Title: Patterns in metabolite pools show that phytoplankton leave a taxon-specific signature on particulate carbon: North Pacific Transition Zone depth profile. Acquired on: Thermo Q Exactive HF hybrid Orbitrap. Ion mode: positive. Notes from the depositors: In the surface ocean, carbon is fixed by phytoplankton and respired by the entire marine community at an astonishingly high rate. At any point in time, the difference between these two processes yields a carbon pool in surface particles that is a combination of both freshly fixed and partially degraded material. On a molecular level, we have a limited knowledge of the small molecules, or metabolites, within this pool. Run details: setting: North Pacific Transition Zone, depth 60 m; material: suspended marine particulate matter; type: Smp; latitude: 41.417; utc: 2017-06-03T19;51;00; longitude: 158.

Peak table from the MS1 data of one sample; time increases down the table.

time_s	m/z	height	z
324	98.097	3.2e4	-
325	165.077	4.7e4	-
325	147.055	4.5e4	-
325	113.084	4.5e4	-
325	280.121	4.4e4	-
325	272.150	3.6e4	-
325	233.140	3.6e4	-
326	202.108	4.7e4	-
326	165.139	4.1e4	-
326	199.111	3.6e4	-
326	169.108	3.6e4	-
326	308.197	3.2e4	-
326	274.274	5.1e4	-
326	193.120	4.0e4	-
327	213.094	1.2e5	-
327	179.118	6.3e4	-
327	94.547	5.9e4	-
327	152.071	5.1e4	-
327	136.076	4.7e4	-
327	63.058	4.7e4	-
327	214.127	3.4e4	-
328	121.084	1.7e5	-
328	137.637	9.4e4	-
328	138.475	9.1e4	-
328	144.081	6.4e4	-
328	331.201	5.0e4	-
328	221.129	3.5e4	-
329	134.090	1.1e5	-
329	405.200	9.8e4	-
329	145.076	5.7e4	-
329	353.352	4.8e4	-
329	204.113	4.0e4	-
329	117.102	3.8e4	-
329	82.066	3.7e4	-
329	420.332	3.6e4	-
330	166.117	3.8e4	-
330	182.081	3.3e4	-
331	103.055	1.8e5	-
331	78.034	8.7e4	-
331	377.174	7.0e4	-
331	138.141	6.3e4	-
331	256.300	5.6e4	-
331	137.970	4.9e4	-
331	114.128	4.9e4	-
331	145.097	4.8e4	-
331	414.260	4.5e4	-
331	447.160	3.3e4	-
332	135.097	1.1e5	-
332	124.041	8.9e4	-
332	137.935	7.2e4	-
332	199.181	6.4e4	-
332	416.066	5.6e4	-
332	245.150	3.6e4	-
332	184.108	3.4e4	-
333	119.061	2.6e5	-
333	196.116	5.3e4	-
333	149.071	5.1e4	-
333	301.176	4.8e4	-
333	244.119	4.7e4	-
333	540.213	4.5e4	-
333	158.081	4.0e4	-
334	96.045	2.6e5	-
335	64.016	1.7e5	-
335	314.908	6.2e4	-
335	160.037	5.8e4	-
335	182.129	5.2e4	-
335	79.042	4.6e4	-
335	186.221	3.9e4	-
335	308.161	3.4e4	-
336	174.136	1.9e5	-
336	93.058	1.2e5	-
336	312.909	1.0e5	-
336	236.073	7.6e4	-
336	551.210	5.6e4	-
336	283.165	4.8e4	-
336	349.143	4.4e4	-
336	115.051	4.0e4	-
336	187.097	3.9e4	-
336	432.238	3.6e4	-
336	135.092	3.4e4	-
337	196.108	1.5e5	-
337	128.131	1.2e5	-
337	373.962	1.1e5	-
337	150.103	1.1e5	-
337	356.938	1.1e5	-
337	278.211	8.8e4	-
337	416.987	8.7e4	-
337	226.180	6.2e4	-
337	443.872	5.6e4	-
337	128.107	4.6e4	-
337	218.129	4.4e4	-
337	406.222	4.3e4	-
337	224.095	4.2e4	-
337	249.135	4.0e4	-
337	115.095	3.7e4	-
337	106.053	3.7e4	-
337	215.129	3.1e4	-
338	95.069	7.3e4	-
338	216.124	6.2e4	-
338	535.798	6.2e4	-
